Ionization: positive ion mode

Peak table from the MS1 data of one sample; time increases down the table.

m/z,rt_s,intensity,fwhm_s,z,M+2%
518.472,899,3.7e1,5,-,-
638.656,899,2.6e1,3,-,-
674.671,899,2.0e1,3,-,-
595.595,899,2.0e1,7,-,-
559.496,899,1.8e1,5,-,-
302.897,899,1.5e1,7,-,-
493.463,899,1.4e1,4,-,-
142.990,900,4.3e1,11,-,-
497.492,900,2.5e1,9,-,-
513.516,900,1.3e1,5,-,-
608.611,900,4.3e1,4,-,-
498.502,900,4.3e1,4,-,-
138.978,900,3.1e1,3,-,-
527.225,900,2.4e1,5,-,-
241.881,900,2.2e1,5,-,-
647.427,900,1.2e1,8,-,-
482.465,901,5.2e1,7,1,-
137.968,901,2.3e1,4,-,-
619.604,901,2.0e1,4,-,-
440.427,901,1.7e1,3,-,-
465.260,901,6.3e1,12,-,-
546.496,901,4.8e1,4,-,-
646.636,901,3.5e1,6,-,-
468.458,901,3.4e1,11,-,-
553.555,901,3.1e1,8,-,-
616.583,901,3.0e1,5,-,-
521.487,901,2.9e1,14,-,-
466.439,901,2.6e1,5,-,-
508.478,902,6.2e1,3,-,-
494.477,902,5.4e1,4,1,-
630.584,902,3.6e1,7,-,-
558.504,902,3.6e1,9,-,-
644.616,902,3.0e1,7,-,-
553.544,902,2.7e1,9,-,-
628.583,902,2.5e1,4,-,-
527.527,902,1.8e1,5,-,-
686.670,902,1.8e1,10,-,-
223.989,902,7.4e1,17,-,-
578.562,902,5.3e1,4,-,-
562.540,902,4.9e1,4,-,-
535.502,902,3.1e1,6,-,-
525.514,902,2.5e1,3,-,-
447.248,903,6.1e1,14,-,-
606.594,903,5.2e1,10,-,-
648.635,903,3.9e1,14,-,-
506.260,903,3.6e1,7,-,-
509.489,903,3.2e1,6,-,-
577.547,903,2.8e1,4,-,-
672.635,903,2.7e1,8,-,-
658.628,903,2.3e1,16,-,-
156.989,903,2.1e1,7,-,-
452.420,903,1.9e1,3,-,-
428.431,903,1.5e1,4,-,-
524.518,903,6.1e1,6,-,-
165.988,903,4.3e1,6,-,-
650.647,903,4.2e1,5,-,-
561.521,903,3.0e1,9,-,-
539.196,903,2.8e1,4,-,-
527.237,903,2.3e1,3,-,-
591.551,903,2.0e1,5,-,-
112.108,903,1.2e1,4,-,-
552.549,904,6.4e1,17,-,-
284.908,904,3.3e1,8,-,-
511.514,904,2.5e1,5,-,-
659.629,904,2.1e1,10,-,-
552.542,904,6.4e1,4,-,-
590.562,904,4.4e1,13,-,-
540.554,904,4.2e1,6,-,-
183.966,904,2.4e1,3,-,-
457.342,904,1.8e1,5,-,-
519.468,904,1.7e1,5,-,-
686.651,904,1.7e1,5,-,-
627.585,904,1.5e1,5,-,-
607.591,905,3.4e1,3,-,-
579.555,905,2.9e1,4,-,-
544.498,905,2.9e1,5,-,-
505.462,905,2.1e1,4,-,-
652.662,905,2.1e1,4,-,-
178.990,905,1.5e1,8,-,-
443.332,905,1.3e1,6,-,-
508.487,905,7.4e1,9,-,-
145.954,905,5.3e1,4,-,-
496.476,905,5.2e1,7,-,-
610.617,905,5.0e1,10,-,-
484.476,905,4.0e1,4,-,-
504.458,905,3.1e1,5,-,-
458.471,905,1.7e1,6,-,-
603.413,905,1.7e1,3,-,-
622.621,906,5.0e1,5,-,-
506.466,906,5.0e1,11,-,-
646.623,906,4.9e1,6,-,-
470.475,906,3.9e1,17,-,-
558.502,906,3.4e1,5,-,-
551.529,906,3.0e1,11,-,-
555.580,906,2.6e1,5,-,-
117.962,906,2.5e1,11,-,-
597.611,906,2.3e1,6,-,-
311.255,906,2.2e1,7,-,-
633.611,906,2.1e1,5,-,-
662.657,906,4.3e1,6,-,-
690.662,906,2.6e1,7,-,-
628.571,906,2.5e1,6,-,-
454.430,906,2.4e1,4,-,-
100.956,906,2.1e1,8,-,-
476.427,906,1.6e1,7,-,-
141.955,907,4.6e1,10,-,-
114.016,907,2.9e1,41,-,-
676.664,907,2.7e1,5,-,-
670.643,907,2.2e1,4,-,-
578.188,907,1.7e1,3,-,-
576.547,907,6.3e1,15,-,-
145.958,907,6.1e1,25,-,-
580.580,907,5.9e1,9,-,-
594.601,907,5.8e1,4,-,-
604.572,907,4.6e1,18,-,-
607.607,907,3.4e1,5,-,-
637.631,907,2.8e1,8,-,-
456.457,907,2.7e1,12,-,-
442.436,907,2.1e1,6,-,-
682.631,907,2.0e1,5,-,-
528.549,907,1.8e1,5,-,-
167.984,907,1.6e1,10,-,-
186.982,908,6.4e1,19,-,-
579.571,908,3.2e1,2,-,-
644.613,908,2.7e1,5,-,-
509.483,908,2.6e1,3,-,-
183.963,908,2.6e1,5,-,-
524.509,908,6.5e1,13,-,-
588.545,908,5.4e1,10,-,-
593.576,908,3.6e1,10,-,-
245.884,908,3.6e1,8,-,-
515.344,908,3.3e1,4,-,-
603.542,908,2.4e1,4,-,-
494.475,909,5.6e1,4,-,-
142.994,909,4.6e1,6,-,-
518.466,909,3.5e1,6,-,-
567.560,909,3.4e1,7,-,-
500.509,909,2.9e1,5,-,-
146.981,909,2.8e1,14,-,-
453.780,909,2.6e1,7,-,-
700.673,909,1.9e1,9,-,-
688.676,909,1.8e1,5,-,-
512.514,909,5.2e1,13,-,-
113.964,909,2.9e1,11,-,-
521.476,909,2.3e1,5,-,-
469.460,909,1.8e1,9,-,-
113.516,909,1.6e1,11,-,-
243.882,910,7.3e1,5,-,-
115.965,910,7.1e1,30,-,-
590.555,910,5.6e1,5,-,-
632.614,910,4.8e1,7,-,-
616.575,910,4.7e1,13,-,-
480.449,910,3.9e1,4,-,-
284.913,910,3.2e1,3,-,-
468.451,910,3.0e1,6,-,-
605.583,910,2.9e1,17,-,-
542.544,910,2.0e1,5,-,-
510.500,910,7.3e1,23,-,-
527.239,910,2.8e1,4,-,-
137.968,910,2.3e1,4,-,-
712.674,910,1.8e1,4,-,-
186.979,911,7.3e1,7,1,-
100.012,911,6.4e1,44,-,-
646.633,911,4.5e1,4,-,-
551.537,911,4.1e1,6,-,-
484.483,911,4.0e1,10,-,-
544.485,911,3.0e1,4,-,-
565.552,911,2.8e1,7,-,-
519.475,911,1.9e1,4,-,-
179.999,911,1.5e1,5,-,-
144.982,911,7.3e1,25,-,-
534.498,911,6.5e1,11,1,-
594.586,911,6.5e1,3,-,-
515.357,911,3.8e1,8,-,-
630.600,911,3.7e1,8,-,-
581.579,911,3.7e1,16,-,-
183.960,911,2.3e1,5,-,-
647.625,911,2.2e1,5,-,-
158.965,911,1.9e1,14,-,-
718.702,911,1.5e1,4,-,-
306.895,911,1.4e1,5,-,-
111.280,911,1.2e1,5,-,-
540.540,912,6.6e1,7,-,-
636.638,912,4.7e1,17,-,-
178.989,912,1.9e1,3,-,-
464.427,912,1.2e1,3,-,-
590.569,912,6.4e1,4,-,-
482.466,912,4.7e1,7,-,-
511.507,912,3.7e1,3,-,-
553.545,912,3.6e1,5,-,-
539.191,912,3.6e1,11,-,-
600.541,912,3.5e1,5,-,-
515.348,912,3.3e1,5,-,-
154.968,912,2.1e1,5,-,-
505.447,912,2.0e1,7,-,-
457.346,912,1.6e1,4,-,-
578.187,912,1.4e1,3,-,-
147.953,912,1.2e1,4,-,-
634.620,913,5.6e1,8,-,-
547.500,913,2.7e1,8,-,-
